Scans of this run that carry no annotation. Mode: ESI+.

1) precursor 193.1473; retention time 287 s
peak_mz	Intensity
69.005	16
80.012	31
81.011	10
82.026	10
83.023	40
94.017	17
94.029	14
95.024	36
98.026	13
107.027	220
108.035	816
109.008	49
109.042	189
110.038	199
111.024	13
121.045	56
122.053	14
123.012	114
123.061	11
133.050	10
134.067	60
135.062	326
136.070	211
137.076	36
138.037	768
139.040	46
149.080	77
150.088	545
151.096	1000
152.099	81
163.097	27
176.118	14
177.115	16
178.122	93
193.147	510

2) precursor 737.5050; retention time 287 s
peak_mz	Intensity
735.415	6
737.505	1000

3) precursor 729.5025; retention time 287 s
peak_mz	Intensity
59.008	15
70.026	14
85.027	15
99.046	31
103.041	181
104.043	15
110.038	16
115.044	33
117.059	298
118.064	18
120.050	21
131.040	1000
132.044	69
133.056	26
159.115	10
166.061	10
175.108	191
176.111	16
189.089	58
195.088	13
226.098	17
233.155	68
234.160	10
235.099	11
244.117	10
245.113	12
247.135	14
291.201	16
323.156	10
331.151	10
349.245	10
363.168	13
428.211	12
715.519	11
727.388	135
727.887	111

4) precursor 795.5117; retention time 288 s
peak_mz	Intensity
737.506	19
738.511	6
793.431	15
793.934	10
795.511	1000

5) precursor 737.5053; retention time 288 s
peak_mz	Intensity
737.505	1000

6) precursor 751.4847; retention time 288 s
peak_mz	Intensity
679.462	113
680.464	35
681.467	9
749.408	19
749.465	8
749.906	12
751.484	1000

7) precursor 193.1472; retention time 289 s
peak_mz	Intensity
69.005	13
80.012	31
82.015	12
83.023	42
94.029	16
95.025	51
107.027	215
108.035	826
109.007	38
109.042	191
110.039	206
118.033	11
121.045	51
122.065	15
123.012	104
123.060	16
134.066	63
135.063	328
136.070	185
137.077	35
138.037	640
138.087	14
139.040	63
149.080	94
150.087	516
151.096	1000
152.099	81
163.096	19
177.114	20
178.122	77
193.147	511

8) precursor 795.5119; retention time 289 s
peak_mz	Intensity
737.504	27
738.503	10
793.431	9
793.936	9
795.512	1000

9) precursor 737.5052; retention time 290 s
peak_mz	Intensity
735.453	24
737.505	1000

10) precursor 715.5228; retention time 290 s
peak_mz	Intensity
59.009	20
81.032	23
87.007	22
89.023	30
97.030	33
99.047	96
110.036	19
115.043	168
116.046	23
117.059	1000
118.062	79
120.048	19
129.072	28
133.055	27
157.096	160
159.111	28
175.108	508
176.111	45
183.126	16
195.093	18
203.078	17
212.125	17
226.100	19
229.134	19
233.155	167
234.159	28
244.110	28
291.204	27
341.167	20
371.112	19
680.420	20
683.856	26
712.374	104
712.877	88
713.406	388
713.902	52

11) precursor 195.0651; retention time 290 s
peak_mz	Intensity
69.004	17
70.026	13
80.011	11
83.023	69
95.026	14
98.027	17
107.028	67
108.035	211
109.007	43
109.042	41
110.038	221
111.022	26
111.037	14
121.045	13
123.012	181
124.082	20
135.062	67
136.070	41
138.037	1000
139.039	30
149.080	30
150.088	94
151.096	222
152.099	14
154.046	40
169.108	11
178.122	20
193.147	67
195.065	277

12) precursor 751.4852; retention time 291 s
peak_mz	Intensity
110.039	6
120.050	7
133.056	5
215.119	6
226.098	5
229.137	7
295.094	7
331.152	6
340.146	5
677.449	50
678.456	21
679.462	129
680.468	34
681.461	10
748.396	11
748.477	6
748.903	6
749.468	418
749.913	22
751.484	1000

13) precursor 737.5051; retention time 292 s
peak_mz	Intensity
735.453	59
737.505	1000

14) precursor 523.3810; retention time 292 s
peak_mz	Intensity
70.026	94
81.032	137
84.045	31
86.061	32
97.030	128
99.046	294
100.049	39
110.038	104
115.043	536
116.041	56
117.059	82
120.050	43
127.060	35
133.054	32
136.048	46
138.026	38
155.057	42
157.095	1000
158.100	128
169.108	49
175.110	57
183.124	59
195.064	77
227.083	31
229.135	101
244.117	43
251.166	34
311.174	30
329.188	44
371.152	66
419.166	32
437.181	41
482.794	46
490.298	59
505.300	36
520.298	52

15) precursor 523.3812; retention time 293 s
peak_mz	Intensity
70.026	100
81.033	88
84.045	49
86.059	45
97.030	46
99.046	282
100.049	54
101.063	50
110.039	122
115.043	610
116.045	92
117.060	118
120.050	43
129.075	45
131.042	58
136.047	67
137.051	33
155.060	40
157.096	1000
158.099	104
171.052	53
175.109	64
183.124	50
195.064	55
211.123	58
215.143	33
217.113	33
229.135	66
235.097	32
309.141	31
329.186	64
347.194	33
490.302	76
490.813	40
520.256	43
520.327	51

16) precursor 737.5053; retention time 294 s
peak_mz	Intensity
705.381	5
734.394	21
734.896	20
735.486	334
735.924	6
737.504	1000

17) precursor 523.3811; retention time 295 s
peak_mz	Intensity
70.026	93
86.060	74
97.031	150
99.046	398
100.050	52
103.038	49
110.039	110
115.043	730
116.040	68
117.059	188
120.049	138
129.073	135
133.057	46
155.057	67
157.095	1000
158.099	238
159.106	58
169.107	49
195.066	128
211.127	79
221.052	53
229.136	125
329.188	78
391.182	75
486.275	65
490.305	254
490.812	46
497.316	44
519.828	99
520.260	52
520.333	206
520.823	71
521.354	45

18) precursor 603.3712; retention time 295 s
peak_mz	Intensity
70.026	5
86.060	7
110.037	5
117.059	7
133.057	9
136.051	5
177.085	6
211.123	5
233.110	5
244.110	7
295.101	5
314.156	5
331.161	20
389.206	19
429.238	6
447.250	7
503.315	8
527.350	6
545.364	147
546.366	45
547.372	7
561.323	16
562.330	6
563.349	5
563.839	13
564.339	5
599.857	37
600.376	190
600.878	113
601.379	55
603.370	1000

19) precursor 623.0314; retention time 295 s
peak_mz	Intensity
125.961	46
269.920	43
289.929	73
290.910	53
291.924	43
311.934	40
331.942	126
333.936	40
351.950	81
353.945	54
373.956	37
393.962	240
395.959	38
413.969	160
415.966	136
455.982	178
457.976	69
475.988	244
477.984	375
478.980	41
540.003	1000
541.006	101
545.363	53
558.014	335
585.353	56
585.860	38
621.367	183
623.030	905

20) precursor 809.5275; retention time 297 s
peak_mz	Intensity
737.503	63
738.509	22
739.510	6
807.941	6
809.527	1000

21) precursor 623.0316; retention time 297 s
peak_mz	Intensity
269.922	36
274.915	37
287.935	43
289.929	72
290.913	39
291.924	35
311.934	40
331.942	120
333.938	50
351.949	82
353.944	48
373.957	39
393.962	218
395.958	45
413.970	147
415.966	116
455.981	181
457.977	69
475.988	229
477.985	375
478.982	34
540.003	1000
541.005	104
558.014	324
559.018	35
621.377	191
623.032	903

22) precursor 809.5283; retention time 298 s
peak_mz	Intensity
131.040	7
737.505	72
738.508	28
739.512	7
809.527	1000

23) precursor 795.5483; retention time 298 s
peak_mz	Intensity
795.548	1000

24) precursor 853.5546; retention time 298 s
peak_mz	Intensity
117.023	6
795.546	11
796.552	6
851.465	6
853.554	1000

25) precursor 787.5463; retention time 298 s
peak_mz	Intensity
59.008	20
85.028	19
99.045	24
101.062	16
103.041	214
104.045	22
115.042	36
116.041	11
117.059	268
118.063	18
120.051	16
131.040	1000
132.044	74
133.055	18
157.095	16
175.108	222
176.112	15
189.088	73
217.114	11
219.138	16
226.100	11
229.131	12
233.156	109
234.160	11
247.138	11
291.201	34
360.179	13
371.113	11
773.570	14
783.996	24
784.483	25
784.989	12
785.425	88
785.934	63

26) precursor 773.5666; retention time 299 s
peak_mz	Intensity
59.008	21
87.007	30
97.030	15
99.046	65
101.062	26
115.044	133
117.022	14
117.059	1000
118.063	89
127.056	16
129.071	15
133.054	17
157.097	48
173.098	17
175.108	593
176.113	61
233.155	201
234.162	25
244.109	14
245.100	18
291.202	24
314.122	15
315.173	16
332.257	23
341.169	16
349.242	15
417.350	16
428.206	19
445.349	18
573.313	14
739.467	16
739.972	21
770.420	37
770.933	27
771.442	133
771.946	81

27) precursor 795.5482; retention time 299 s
peak_mz	Intensity
793.494	7
795.548	1000

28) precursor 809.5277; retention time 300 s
peak_mz	Intensity
737.504	70
738.507	21
807.437	10
807.515	21
807.941	7
809.527	1000

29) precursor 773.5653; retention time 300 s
peak_mz	Intensity
59.008	36
87.007	13
89.023	14
99.047	98
100.051	16
101.061	26
110.038	16
115.044	98
116.047	20
117.059	1000
118.063	51
120.050	19
131.041	21
133.056	14
135.071	20
157.095	83
159.113	17
173.091	16
175.108	562
176.113	58
233.155	190
234.160	33
251.166	16
291.200	33
304.260	15
315.177	13
327.170	15
349.249	19
428.203	34
445.347	21
507.268	16
770.415	28
770.466	24
770.936	14
771.447	211
771.942	76

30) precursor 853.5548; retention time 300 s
peak_mz	Intensity
795.548	32
796.549	10
851.469	7
851.535	10
851.968	8
853.555	1000

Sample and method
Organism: Paenibacillus
Instrument: impact HD
Sample: material: bacterial culture extract; medium: BHI; treatment: no additive; time: 48 h
Dataset: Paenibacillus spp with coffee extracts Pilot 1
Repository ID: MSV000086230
